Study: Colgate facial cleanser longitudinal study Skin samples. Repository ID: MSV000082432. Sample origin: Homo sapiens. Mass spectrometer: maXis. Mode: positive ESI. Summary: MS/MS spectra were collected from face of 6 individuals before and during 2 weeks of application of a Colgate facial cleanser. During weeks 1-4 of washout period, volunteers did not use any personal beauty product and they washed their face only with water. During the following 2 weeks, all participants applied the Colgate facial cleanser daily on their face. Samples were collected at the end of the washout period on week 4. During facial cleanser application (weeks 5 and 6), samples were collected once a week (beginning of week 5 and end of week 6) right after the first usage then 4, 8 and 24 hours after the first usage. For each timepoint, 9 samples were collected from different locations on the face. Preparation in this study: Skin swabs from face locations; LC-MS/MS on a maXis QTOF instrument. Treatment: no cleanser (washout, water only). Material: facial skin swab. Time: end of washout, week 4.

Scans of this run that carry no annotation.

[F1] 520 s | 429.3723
427.2995,1000
95.0833,889
427.3562,693
289.2485,581
393.3441,521
177.1674,453
146.1077,436
235.2222,427
241.2044,419
367.3782,402
411.3954,376
281.2593,359
192.1841,333
220.1964,325
331.2913,308
413.3830,308
257.1693,291
369.3178,291
259.9658,282
411.3188,282
215.1592,257
114.1280,214
339.7671,214
231.2233,188
310.0325,188
412.3510,188

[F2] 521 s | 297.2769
297.2746,1000
177.1563,699
234.2335,584
97.0930,554
129.0789,476
166.1552,416
93.0796,410
192.1848,404
251.2406,392
293.0216,374
97.1080,367
247.2255,367
266.2244,361
149.1459,349
176.9660,349
111.0874,325
261.2103,325
223.2432,319
167.1487,307
233.1981,289
109.0652,283
125.0474,259
256.2716,259
177.1341,253
98.0746,247
235.2148,247
199.1698,235
265.2708,229

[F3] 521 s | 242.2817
242.2807,1000
119.0877,137
159.1145,107
179.1113,97
183.0723,84
167.1225,80

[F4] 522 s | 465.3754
335.1020,1000
463.3646,944
119.0858,769
463.3232,759
123.1212,704
224.0569,694
352.7372,657
337.0966,611
269.1046,602
225.0667,546
403.2711,546
278.1464,537
235.1722,528
245.0722,518
404.1529,509
167.0469,491
299.1975,491
249.8965,472
277.2400,463
291.2007,463
167.1496,444
249.1075,444
257.1258,444
269.2753,444
440.2166,444
239.1538,435
297.1070,435
228.0145,426

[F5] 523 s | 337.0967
337.1002,1000
149.0523,136
153.0471,118
247.9354,113
125.1338,103
123.1166,101
321.1157,95
335.1888,91
89.0563,90
263.1667,90
200.1328,86
219.1390,83
333.8748,83
251.1603,81
249.1656,78
335.1562,78
98.0992,76
169.0830,70
335.2358,66
195.1165,63
289.0473,61
313.1919,56
165.1506,53
322.3042,45

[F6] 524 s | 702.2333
371.1046,1000
445.1342,496
429.1071,472
299.0680,409
355.0764,405
356.0814,372
285.0170,322
225.0494,296
372.1179,293
223.0724,273
297.0928,257
301.0674,252
699.4067,205
372.0846,203
446.1334,203
315.1211,196
359.0390,190
447.1263,177
281.0643,176
374.0844,170
268.0180,168
373.1124,164
300.0789,151
223.0502,139
283.0341,136
224.0373,134
267.0085,131
298.1035,129

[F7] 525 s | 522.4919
522.4977,1000
266.2425,489
284.2619,478
280.2664,384
262.2485,357
97.1045,228
294.2831,223
224.1926,215
203.1028,211
505.4591,209
138.1142,203
504.4356,203
298.2576,198
298.2847,198
236.2228,190
349.1573,190
127.0845,182
519.4551,157
271.1573,155
436.2703,155
109.0966,150
236.2526,150
504.5191,148
229.9374,146
127.1132,142
212.1539,142
223.0685,131
183.1759,129

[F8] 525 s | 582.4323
582.4324,1000
580.4247,186
231.2033,150
115.1173,139
117.0885,132
272.2115,130
87.0380,115
173.1372,112
357.1786,108
301.1456,106
487.3466,106
116.1222,105
231.0746,102
238.0960,101
565.4503,101
580.3838,98
262.2144,97
245.2435,92
405.2824,92
203.0990,91
337.1004,91
307.2515,90
300.0695,88
525.4854,87

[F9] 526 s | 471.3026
95.0862,1000
243.1289,578
339.1564,578
469.2913,578
270.3156,570
192.1889,507
204.1326,500
224.1892,458
305.9013,458
469.3600,444
125.1302,430
251.1303,430
169.0416,422
240.2808,401
318.7902,401
409.2208,387
169.1108,373
285.0503,366
97.0937,359
387.2610,310
307.1583,296
312.3353,296
408.8011,296
439.1952,296
301.1640,289
337.1870,261
274.8114,240
283.2562,240

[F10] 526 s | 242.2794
242.2771,1000
156.8939,188
178.9791,154
224.1892,125
148.0472,117
223.1279,107

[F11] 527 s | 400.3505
114.0939,1000
109.1073,839
211.1423,839
101.0892,814
83.0832,788
169.1356,738
279.1563,704
296.2974,704
232.1680,687
102.0925,653
110.0510,627
182.1561,627
131.0851,619
332.2858,585
141.1071,568
121.1115,559
250.2163,559
199.0690,526
262.2140,526
179.1909,500
211.1953,492
276.2408,492
382.3537,475
213.1108,458
236.1909,458
267.1678,458
204.1732,449
199.1500,432

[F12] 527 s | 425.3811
425.3812,1000
137.1304,378
423.3626,378
293.1712,305
363.1967,305
161.1363,302
175.1462,274
409.3744,234
97.1071,231
215.1435,225
164.1518,222
365.3100,222
191.1886,215
269.2262,215
109.1001,212
123.0777,212
261.2284,209
163.1551,203
177.1591,200
88.0487,197
195.1342,197
323.1535,197
95.0867,194
113.0729,194
405.2036,194
416.2111,188
123.0396,182
213.1234,182
